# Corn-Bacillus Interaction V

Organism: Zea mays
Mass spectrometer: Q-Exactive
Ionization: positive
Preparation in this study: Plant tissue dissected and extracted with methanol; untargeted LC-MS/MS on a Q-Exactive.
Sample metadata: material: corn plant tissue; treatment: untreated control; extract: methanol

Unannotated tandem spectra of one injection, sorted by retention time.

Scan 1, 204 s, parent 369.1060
{[85.0293,9]; [124.0870,31]; [188.0339,3]; [239.0429,19]; [272.0968,6]; [337.0789,100]; [338.0826,22]; [369.1069,25]}

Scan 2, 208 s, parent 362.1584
{[81.0699,2]; [93.0708,2]; [95.0865,1]; [107.0866,1]; [112.9998,7]; [121.1020,1]; [149.0234,2]; [149.1344,2]; [169.0261,18]; [362.1575,100]}

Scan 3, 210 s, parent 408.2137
{[87.0553,22]; [116.0354,6]; [133.0607,100]; [134.0657,6]; [178.0862,25]; [216.1422,6]; [248.1646,15]; [276.1591,12]; [362.1956,19]; [363.2053,9]}

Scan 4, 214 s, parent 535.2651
{[85.0291,4]; [134.9824,4]; [287.0253,6]; [287.0544,100]; [288.0583,18]; [299.0649,3]; [367.2493,3]; [423.2716,64]; [424.2752,17]; [535.2708,14]}

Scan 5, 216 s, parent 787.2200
{[194.0450,100]; [287.0606,26]; [299.0546,68]; [314.0651,28]; [315.0548,49]; [329.0658,47]; [368.0765,45]; [395.0762,40]; [396.0739,41]; [413.0873,57]}

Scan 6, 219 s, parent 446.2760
{[136.0619,100]; [299.0597,7]; [337.0756,5]; [353.0725,9]; [379.0814,38]; [380.0919,7]; [397.0921,10]; [401.0185,23]; [419.0379,5]; [446.2766,28]}

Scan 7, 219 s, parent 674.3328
{[81.0708,19]; [168.0865,16]; [264.1460,21]; [275.2060,17]; [338.1824,8]; [356.1881,32]; [458.2073,28]; [509.2707,14]; [527.2792,100]; [528.2818,46]}

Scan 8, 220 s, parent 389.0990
{[137.0491,6]; [138.0568,8]; [149.0235,56]; [153.0567,6]; [166.0500,100]; [167.0541,12]; [196.0605,74]; [197.0661,7]; [224.0553,20]; [251.0694,5]}

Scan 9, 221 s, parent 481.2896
{[109.0661,13]; [110.0715,17]; [138.0162,13]; [140.0700,9]; [155.0428,92]; [156.0793,8]; [194.0816,21]; [315.0485,14]; [349.2352,34]; [481.2885,100]}

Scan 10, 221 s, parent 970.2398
{[287.0544,22]; [299.0546,47]; [313.0389,14]; [327.0498,18]; [329.0659,26]; [339.0504,100]; [340.0533,24]; [394.0925,19]; [395.0853,24]; [413.0867,32]}

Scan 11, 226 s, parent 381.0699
{[160.0383,4]; [216.0271,100]; [217.0340,14]; [224.1677,3]; [242.1783,10]; [353.0804,3]; [381.0698,35]}

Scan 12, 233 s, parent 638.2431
{[219.0331,17]; [268.0647,18]; [294.0454,15]; [312.0496,85]; [330.0596,22]; [331.1587,25]; [349.1685,30]; [365.1536,15]; [383.1573,24]; [638.2424,100]}

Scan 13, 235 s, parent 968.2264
{[299.0547,15]; [311.0540,10]; [313.0341,9]; [339.0558,13]; [395.0769,10]; [410.0872,100]; [411.0909,30]; [413.0870,21]; [476.1080,8]; [744.1353,12]}

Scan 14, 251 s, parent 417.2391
{[90.9777,2]; [122.0847,1]; [135.0929,1]; [242.1787,1]; [279.1784,2]; [279.2064,36]; [280.2098,8]; [417.2386,100]}

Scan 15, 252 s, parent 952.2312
{[299.0543,76]; [311.0540,30]; [315.0489,38]; [327.0497,36]; [329.0652,98]; [339.0500,35]; [450.1182,48]; [462.1183,100]; [690.1266,54]; [744.1351,47]}

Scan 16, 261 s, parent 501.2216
{[85.0293,7]; [124.1128,4]; [134.9832,11]; [299.0581,4]; [315.0529,3]; [333.2073,3]; [389.2294,100]; [390.2328,25]; [391.2424,3]; [501.2209,39]}

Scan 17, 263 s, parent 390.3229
{[140.1069,11]; [149.0234,100]; [150.0268,6]; [167.0339,10]; [268.1902,17]}

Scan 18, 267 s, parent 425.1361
{[168.1021,7]; [180.1409,6]; [240.1987,4]; [268.1631,5]; [268.1903,100]; [269.1936,34]; [270.2018,5]; [331.1623,5]; [349.1747,5]; [425.1357,12]}

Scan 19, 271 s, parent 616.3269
{[170.0998,9]; [231.0431,12]; [256.1364,17]; [272.1183,10]; [277.2161,8]; [366.2466,12]; [469.2729,100]; [470.2762,34]; [471.2736,8]; [541.2931,9]}

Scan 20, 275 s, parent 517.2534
{[81.0707,4]; [134.9818,10]; [349.2352,9]; [398.2013,3]; [405.1850,3]; [405.2610,100]; [406.2642,31]; [407.2750,4]; [423.2731,4]; [517.2526,27]}

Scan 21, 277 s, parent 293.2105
{[81.0700,45]; [95.0492,48]; [95.0856,40]; [105.0700,36]; [107.0855,58]; [109.1012,32]; [133.1012,45]; [223.1333,33]; [237.1121,40]; [275.2001,100]}

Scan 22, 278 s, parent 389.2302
{[149.0233,86]; [166.0499,6]; [167.0339,10]; [193.1225,12]; [213.0797,7]; [229.0747,13]; [331.1626,5]; [349.1686,24]; [367.1794,6]; [389.2297,100]}

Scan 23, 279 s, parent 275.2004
{[81.0710,30]; [91.0554,53]; [105.0713,93]; [107.0870,34]; [119.0873,64]; [121.1030,29]; [131.0875,38]; [133.1032,100]; [145.1034,44]; [147.1191,64]}

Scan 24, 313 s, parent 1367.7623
{[81.0700,5]; [95.0855,5]; [134.9817,61]; [337.2732,25]; [338.2766,5]; [359.2555,8]; [471.2480,100]; [472.2512,22]}

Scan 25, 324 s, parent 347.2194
{[328.2010,1]; [347.2193,100]}

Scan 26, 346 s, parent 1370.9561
{[383.1402,18]; [439.2031,41]; [495.2655,100]; [496.2686,47]; [551.3279,57]; [552.3312,32]; [607.3907,50]; [608.3938,29]; [663.4537,74]; [664.4570,49]}

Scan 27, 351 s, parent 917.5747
{[521.2157,17]; [551.2657,100]; [552.2698,46]; [579.2592,16]; [609.2313,21]; [621.2704,25]; [639.2560,57]; [640.2658,27]; [641.2619,30]; [917.5707,17]}

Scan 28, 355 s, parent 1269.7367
{[547.2701,15]; [548.2731,6]; [607.2911,100]; [608.2944,39]; [609.2970,4]}

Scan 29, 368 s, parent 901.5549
{[517.2223,19]; [531.2386,23]; [545.2177,69]; [546.2206,26]; [573.2130,17]; [591.2602,38]; [592.2637,17]; [605.2392,100]; [606.2422,44]; [623.2491,23]}

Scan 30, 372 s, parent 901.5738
{[515.2440,20]; [531.2385,58]; [532.2416,24]; [545.2166,21]; [559.2338,26]; [563.2657,49]; [591.2598,100]; [592.2632,42]; [605.2390,29]; [623.2873,28]}

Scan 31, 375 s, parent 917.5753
{[503.2440,65]; [565.2437,67]; [566.2491,26]; [579.2610,66]; [580.2653,37]; [581.2750,46]; [639.2824,100]; [640.2869,58]; [641.2968,69]; [917.5739,58]}

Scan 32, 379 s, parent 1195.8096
{[465.2375,17]; [533.2536,39]; [534.2675,18]; [549.2504,100]; [550.2547,59]; [551.2679,13]; [593.2800,20]; [609.2706,25]; [917.5217,15]; [1195.7994,25]}

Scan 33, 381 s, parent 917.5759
{[465.2280,41]; [503.2444,100]; [565.2448,98]; [566.2476,38]; [579.2594,100]; [580.2645,47]; [581.2768,40]; [639.2806,93]; [640.2856,47]; [641.2993,43]}

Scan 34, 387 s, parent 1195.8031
{[465.2372,16]; [477.2379,17]; [533.2552,48]; [534.2659,15]; [549.2486,100]; [550.2541,50]; [593.2866,17]; [609.2809,23]; [917.5198,15]; [1195.8049,37]}

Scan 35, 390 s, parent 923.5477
{[537.2260,100]; [538.2302,39]; [551.2161,9]; [556.1953,16]; [595.2092,14]; [613.2473,10]; [629.2212,14]; [645.2440,59]; [646.2624,26]; [923.5514,26]}

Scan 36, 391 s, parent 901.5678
{[517.2224,30]; [531.2395,44]; [545.2177,49]; [546.2208,22]; [563.2704,43]; [591.2616,64]; [592.2634,27]; [605.2388,50]; [623.2706,100]; [624.2736,44]}

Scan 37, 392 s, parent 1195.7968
{[465.2371,14]; [477.2381,14]; [533.2546,50]; [536.2524,12]; [549.2496,100]; [550.2549,57]; [551.2695,14]; [593.2900,14]; [609.2721,22]; [1195.8099,31]}

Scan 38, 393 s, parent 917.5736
{[503.2442,100]; [504.2472,40]; [521.2552,38]; [552.2734,37]; [565.2441,71]; [579.2600,88]; [580.2645,43]; [607.2552,55]; [639.2799,77]; [885.5560,48]}

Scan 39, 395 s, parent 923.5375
{[537.2277,14]; [551.2068,14]; [556.2042,7]; [595.1959,15]; [596.2128,7]; [601.2596,7]; [613.2170,7]; [645.2313,100]; [646.2348,50]; [923.5289,37]}

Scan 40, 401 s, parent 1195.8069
{[465.2363,20]; [533.2550,36]; [534.2673,21]; [549.2491,100]; [550.2530,63]; [593.2800,13]; [609.2814,22]; [610.2844,11]; [917.5078,12]; [1195.7900,35]}

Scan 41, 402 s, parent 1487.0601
{[539.1638,3]; [539.2412,100]; [540.2446,52]; [541.2474,8]; [615.2573,8]; [616.2592,3]; [893.5533,15]; [894.5593,15]; [895.5584,5]}

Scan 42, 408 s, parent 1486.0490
{[262.2525,6]; [539.1631,4]; [539.2412,100]; [540.2447,29]; [541.2554,3]; [615.2549,5]; [893.5545,17]; [894.5621,10]}

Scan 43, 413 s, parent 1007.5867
{[85.0291,4]; [405.1387,5]; [426.8539,3]; [497.3160,5]; [659.3699,5]; [683.3610,21]; [684.3695,4]; [939.6005,100]; [940.6058,55]; [941.6277,15]}
